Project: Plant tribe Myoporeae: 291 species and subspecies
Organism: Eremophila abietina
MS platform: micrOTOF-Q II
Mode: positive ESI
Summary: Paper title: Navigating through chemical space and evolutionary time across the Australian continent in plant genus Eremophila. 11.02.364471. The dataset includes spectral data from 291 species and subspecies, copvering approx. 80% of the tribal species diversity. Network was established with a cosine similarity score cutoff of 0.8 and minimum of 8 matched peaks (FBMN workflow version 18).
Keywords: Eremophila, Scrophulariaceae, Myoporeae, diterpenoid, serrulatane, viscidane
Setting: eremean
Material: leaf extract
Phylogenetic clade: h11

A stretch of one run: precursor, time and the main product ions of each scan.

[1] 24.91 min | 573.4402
very strong [over 60%]: m/z 319.227
strong [25 to 60%]: m/z 301.215 / 320.223
medium [5 to 25%]: m/z 147.132 / 149.129 / 199.142 / 232.141 / 273.221 / 283.204

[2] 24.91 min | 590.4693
very strong [over 60%]: m/z 319.224
strong [25 to 60%]: m/z 301.214 / 320.229
weak [up to 5%]: m/z 155.116 / 273.219 / 283.196 / 302.213 / 303.234 / 321.228 / 573.465

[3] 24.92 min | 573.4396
very strong [over 60%]: m/z 319.225
medium [5 to 25%]: m/z 97.095 / 121.100 / 155.068 / 255.216 / 273.215 / 283.211 / 301.219 / 302.213 / 320.230

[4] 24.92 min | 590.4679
very strong [over 60%]: m/z 319.228
medium [5 to 25%]: m/z 95.083 / 255.214 / 283.203 / 301.215 / 302.239 / 320.226
weak [up to 5%]: m/z 159.127 / 321.242 / 335.203

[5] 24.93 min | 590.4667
very strong [over 60%]: m/z 319.228
strong [25 to 60%]: m/z 320.230
medium [5 to 25%]: m/z 81.070 / 255.207 / 273.213 / 283.210 / 301.217 / 302.224
weak [up to 5%]: m/z 174.135 / 256.214

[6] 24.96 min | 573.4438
very strong [over 60%]: m/z 319.226
strong [25 to 60%]: m/z 301.216 / 320.230
medium [5 to 25%]: m/z 123.116 / 199.145 / 245.153 / 245.218 / 255.210 / 273.221 / 302.216

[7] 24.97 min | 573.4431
very strong [over 60%]: m/z 319.226
strong [25 to 60%]: m/z 301.221
medium [5 to 25%]: m/z 95.086 / 107.082 / 123.113 / 255.202 / 273.220 / 283.208 / 302.217 / 320.229

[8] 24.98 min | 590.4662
very strong [over 60%]: m/z 319.226
strong [25 to 60%]: m/z 320.230
medium [5 to 25%]: m/z 273.222 / 283.209 / 301.216 / 302.221
weak [up to 5%]: m/z 109.101 / 255.211 / 337.231 / 573.474

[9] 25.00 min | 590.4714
very strong [over 60%]: m/z 319.227
medium [5 to 25%]: m/z 301.216 / 320.228
weak [up to 5%]: m/z 109.101 / 255.202 / 273.222 / 283.214 / 302.212 / 337.232 / 573.434

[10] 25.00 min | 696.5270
very strong [over 60%]: m/z 347.224
strong [25 to 60%]: m/z 315.202 / 661.503
medium [5 to 25%]: m/z 125.098 / 348.220 / 348.270 / 379.251 / 629.475 / 661.570 / 662.499

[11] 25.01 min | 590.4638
very strong [over 60%]: m/z 319.227
strong [25 to 60%]: m/z 320.228
medium [5 to 25%]: m/z 273.222 / 301.215 / 302.221
weak [up to 5%]: m/z 109.102 / 199.150 / 255.208 / 283.202 / 573.453

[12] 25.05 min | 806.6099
very strong [over 60%]: m/z 517.348
strong [25 to 60%]: m/z 153.128 / 347.222 / 535.361 / 771.575
medium [5 to 25%]: m/z 365.229 / 501.365 / 518.346 / 536.357 / 772.578

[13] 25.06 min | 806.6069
very strong [over 60%]: m/z 153.129 / 517.351
strong [25 to 60%]: m/z 518.354 / 535.357
medium [5 to 25%]: m/z 135.119 / 347.224 / 365.229 / 515.344 / 536.370 / 771.564

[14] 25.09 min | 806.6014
very strong [over 60%]: m/z 517.349
strong [25 to 60%]: m/z 153.127 / 535.354
medium [5 to 25%]: m/z 100.072 / 135.111 / 347.214 / 365.234 / 518.357 / 536.369 / 771.576

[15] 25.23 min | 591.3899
very strong [over 60%]: m/z 389.228
strong [25 to 60%]: m/z 319.226 / 390.229
medium [5 to 25%]: m/z 147.118 / 233.176 / 273.230 / 301.212 / 301.272 / 302.224 / 320.233

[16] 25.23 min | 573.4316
very strong [over 60%]: m/z 319.228
strong [25 to 60%]: m/z 301.213
medium [5 to 25%]: m/z 95.091 / 109.099 / 149.089 / 159.130 / 175.150 / 241.145 / 273.212 / 320.234

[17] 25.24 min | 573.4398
very strong [over 60%]: m/z 319.225
strong [25 to 60%]: m/z 301.218
medium [5 to 25%]: m/z 95.087 / 109.103 / 231.124 / 255.208 / 273.217 / 283.196 / 302.216 / 320.228

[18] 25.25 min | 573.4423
very strong [over 60%]: m/z 319.224
strong [25 to 60%]: m/z 301.214
medium [5 to 25%]: m/z 95.084 / 107.084 / 199.141 / 205.115 / 255.211 / 273.221 / 283.203 / 320.229

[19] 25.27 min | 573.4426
very strong [over 60%]: m/z 319.226
strong [25 to 60%]: m/z 301.214
medium [5 to 25%]: m/z 95.087 / 109.099 / 207.136 / 255.218 / 273.222 / 283.209 / 302.217 / 320.229

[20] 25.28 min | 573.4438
very strong [over 60%]: m/z 319.225
strong [25 to 60%]: m/z 301.216
medium [5 to 25%]: m/z 107.083 / 133.100 / 147.115 / 255.207 / 273.222 / 283.202 / 302.218 / 320.231

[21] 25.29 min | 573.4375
very strong [over 60%]: m/z 319.229
strong [25 to 60%]: m/z 301.215
medium [5 to 25%]: m/z 81.071 / 121.097 / 147.119 / 161.130 / 255.224 / 273.225 / 283.201 / 320.232

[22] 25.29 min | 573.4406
very strong [over 60%]: m/z 319.227
strong [25 to 60%]: m/z 301.214
medium [5 to 25%]: m/z 119.085 / 123.118 / 163.145 / 255.206 / 256.203 / 273.222 / 320.228 / 321.234

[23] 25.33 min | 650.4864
very strong [over 60%]: m/z 347.220
strong [25 to 60%]: m/z 379.243
medium [5 to 25%]: m/z 297.180 / 315.196 / 329.208 / 330.221 / 348.225 / 349.226 / 361.224 / 380.260

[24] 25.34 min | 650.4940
very strong [over 60%]: m/z 347.222
strong [25 to 60%]: m/z 379.250
medium [5 to 25%]: m/z 269.187 / 297.187 / 301.220 / 315.195 / 329.214 / 348.229 / 361.224 / 380.247

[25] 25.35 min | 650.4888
very strong [over 60%]: m/z 347.221
strong [25 to 60%]: m/z 329.209 / 348.223 / 379.248
medium [5 to 25%]: m/z 269.192 / 270.199 / 297.180 / 301.212 / 315.195 / 316.204

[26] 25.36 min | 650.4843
very strong [over 60%]: m/z 347.221
medium [5 to 25%]: m/z 287.213 / 297.182 / 301.211 / 315.195 / 329.209 / 348.220 / 349.254 / 379.245 / 380.259

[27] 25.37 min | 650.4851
very strong [over 60%]: m/z 347.222
strong [25 to 60%]: m/z 379.248
medium [5 to 25%]: m/z 269.186 / 297.189 / 315.191 / 329.210 / 348.227 / 361.239 / 380.220 / 380.261

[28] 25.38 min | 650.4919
very strong [over 60%]: m/z 347.221
strong [25 to 60%]: m/z 348.223 / 379.245
medium [5 to 25%]: m/z 269.188 / 297.185 / 301.214 / 315.194 / 315.262 / 329.208 / 330.212

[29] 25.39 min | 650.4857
very strong [over 60%]: m/z 347.221
strong [25 to 60%]: m/z 348.226 / 379.251
medium [5 to 25%]: m/z 269.188 / 297.185 / 301.218 / 315.193 / 316.191 / 329.210 / 380.249

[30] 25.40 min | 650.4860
very strong [over 60%]: m/z 347.220
strong [25 to 60%]: m/z 348.224 / 379.245
medium [5 to 25%]: m/z 269.186 / 297.185 / 301.216 / 315.197 / 329.210 / 330.215 / 380.248
